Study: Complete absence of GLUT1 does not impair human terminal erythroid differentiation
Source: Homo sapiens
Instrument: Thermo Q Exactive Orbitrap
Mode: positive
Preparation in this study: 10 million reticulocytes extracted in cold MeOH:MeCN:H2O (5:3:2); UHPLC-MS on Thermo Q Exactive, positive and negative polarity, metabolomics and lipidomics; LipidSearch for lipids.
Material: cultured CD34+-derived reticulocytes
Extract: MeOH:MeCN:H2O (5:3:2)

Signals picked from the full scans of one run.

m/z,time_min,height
118.0865,0.46,1.2e6
87.0811,0.53,8.7e5
225.2047,0.53,4.2e5
85.0892,0.55,1.4e7
112.1124,0.55,9.1e6
93.6024,0.55,9.0e6
71.0738,0.55,3.6e6
102.1156,0.55,2.7e6
85.5909,0.55,1.7e6
84.0815,0.55,1.4e6
72.0816,0.55,1.4e6
79.5870,0.55,1.1e6
94.1041,0.55,9.9e5
89.5074,0.55,5.3e5
172.1806,0.55,4.6e5
71.5755,0.55,3.4e5
141.1385,0.55,3.2e5
102.6173,0.55,3.0e5
168.4443,0.55,1.8e6
252.1626,0.55,1.2e6
271.1974,0.55,3.1e5
263.1460,0.55,2.8e5
132.0767,0.56,3.3e5
73.5326,0.56,7.8e6
110.0090,0.56,7.2e6
82.5377,0.56,6.9e6
128.0193,0.56,4.0e6
71.0299,0.56,3.1e6
82.0145,0.56,3.1e6
74.5314,0.56,1.1e6
100.0248,0.56,1.1e6
74.0330,0.56,1.0e6
111.0098,0.56,9.5e5
72.0287,0.56,5.8e5
123.0405,0.56,5.3e5
74.0342,0.56,5.2e5
83.0394,0.56,4.7e5
71.5303,0.56,4.1e5
83.0153,0.56,4.0e5
126.5947,0.56,3.5e5
223.9887,0.56,3.5e5
241.9993,0.56,2.8e5
151.0352,0.57,2.2e6
94.0456,0.57,1.5e6
83.5365,0.57,1.1e6
83.0381,0.57,9.0e5
131.1179,0.57,6.7e5
152.0359,0.57,2.9e5
272.9439,0.58,1.5e6
225.2047,0.58,1.1e6
204.9568,0.58,6.2e5
408.9186,0.58,5.8e5
340.9314,0.58,4.7e5
476.9060,0.58,3.2e5
147.1127,0.58,2.6e5
168.1470,0.58,2.6e5
203.2227,0.59,7.1e7
129.1386,0.59,1.3e7
146.1650,0.59,1.1e7
215.2229,0.59,4.5e6
204.2202,0.59,8.1e5
288.9177,0.59,4.2e5
424.8925,0.59,3.2e5
612.8807,0.59,3.1e5
544.8934,0.59,3.0e5
90.9772,0.59,2.1e7
430.9132,0.59,4.9e6
362.9257,0.59,4.8e6
446.8871,0.59,4.1e6
498.9004,0.59,2.4e6
566.8878,0.59,2.1e6
702.8623,0.59,2.0e6
634.8751,0.59,1.9e6
514.8745,0.59,1.9e6
582.8618,0.59,1.8e6
718.8362,0.59,1.6e6
650.8489,0.59,1.6e6
786.8233,0.59,1.5e6
770.8496,0.59,1.3e6
294.9385,0.59,1.2e6
838.8369,0.59,1.1e6
854.8107,0.59,1.1e6
734.8101,0.59,7.7e5
598.8356,0.59,7.2e5
802.7975,0.59,7.1e5
666.8229,0.59,7.0e5
906.8241,0.59,6.4e5
922.7982,0.59,6.4e5
870.7848,0.59,5.8e5
938.7718,0.59,3.5e5
410.8473,0.59,3.4e5
156.0767,0.59,2.9e5
226.9512,0.60,3.3e7
242.9252,0.60,2.1e7
158.9640,0.60,1.2e7
258.8991,0.60,6.5e6
122.9247,0.60,6.4e6
106.9510,0.60,4.4e6
378.8997,0.60,3.8e6
174.9379,0.60,3.5e6
462.8609,0.60,1.7e6
394.8737,0.60,1.6e6
310.9123,0.60,1.5e6
274.8729,0.60,1.2e6
190.9118,0.60,1.1e6
530.8485,0.60,8.8e5
326.8863,0.60,6.8e5
478.8350,0.60,4.2e5
108.9491,0.60,3.5e5
828.8058,0.60,2.6e5
750.7862,0.60,2.6e5
276.8710,0.60,2.6e5
420.8843,0.60,1.4e6
124.9228,0.60,9.8e5
488.8720,0.60,8.2e5
254.8991,0.60,6.4e5
708.8066,0.60,4.8e5
692.8321,0.60,4.6e5
776.7938,0.60,3.8e5
682.7995,0.60,3.3e5
614.8130,0.60,2.7e5
232.8965,0.61,9.2e6
216.9226,0.61,9.2e6
248.8704,0.61,4.5e6
234.8937,0.61,3.7e6
164.9300,0.61,3.4e6
218.9197,0.61,3.0e6
250.8677,0.61,2.0e6
352.8971,0.61,1.3e6
264.8442,0.61,1.3e6
189.1596,0.61,1.0e6
419.0442,0.61,6.9e5
266.8417,0.61,6.2e5
255.9777,0.61,4.0e5
158.1651,0.61,4.0e5
244.8704,0.61,3.3e5
245.2333,0.61,2.9e5
299.0435,0.61,2.4e7
112.8961,0.61,1.2e7
315.0174,0.61,4.7e6
114.8930,0.61,3.7e6
222.8677,0.61,2.6e6
206.8938,0.61,2.2e6
224.8648,0.61,1.9e6
351.0569,0.61,1.6e6
208.8908,0.61,1.6e6
280.0918,0.61,1.5e6
238.8416,0.61,1.4e6
367.0309,0.61,1.0e6
240.8387,0.61,9.8e5
296.0658,0.61,9.1e5
120.0034,0.61,8.3e5
559.1239,0.61,7.7e5
123.5945,0.61,6.2e5
116.8911,0.61,5.6e5
266.8493,0.61,5.5e5
264.8522,0.61,5.4e5
254.8155,0.61,5.3e5
282.8233,0.61,4.9e5
435.0183,0.61,4.4e5
148.9353,0.61,4.2e5
246.1810,0.61,4.1e5
256.8128,0.61,4.0e5
135.9771,0.61,3.7e5
261.0876,0.62,4.0e7
283.0695,0.62,1.9e7
80.9485,0.62,9.7e6
96.9223,0.62,8.0e6
82.9456,0.62,3.7e6
341.0281,0.62,2.6e6
98.9193,0.62,2.4e6
191.0401,0.62,2.0e6
357.0020,0.62,1.5e6
398.9867,0.62,1.3e6
207.0141,0.62,1.0e6
414.9605,0.62,9.4e5
416.9575,0.62,7.6e5
474.9163,0.62,6.1e5
458.9421,0.62,5.7e5
472.9192,0.62,5.7e5
521.1682,0.62,5.7e5
543.1499,0.62,5.4e5
134.0189,0.62,4.8e5
372.9760,0.62,3.6e5
216.0841,0.62,3.4e5
430.9345,0.62,3.1e5
488.8927,0.62,2.7e5
530.8777,0.62,2.6e5
239.1057,0.62,5.0e7
277.0615,0.62,2.5e7
90.0556,0.62,4.6e6
169.0583,0.62,2.0e6
477.2042,0.62,1.0e6
499.1861,0.62,7.7e5
76.0401,0.62,7.5e5
456.9452,0.62,6.2e5
377.0047,0.62,4.3e5
151.0478,0.62,4.2e5
532.8747,0.62,3.7e5
178.0086,0.62,3.6e5
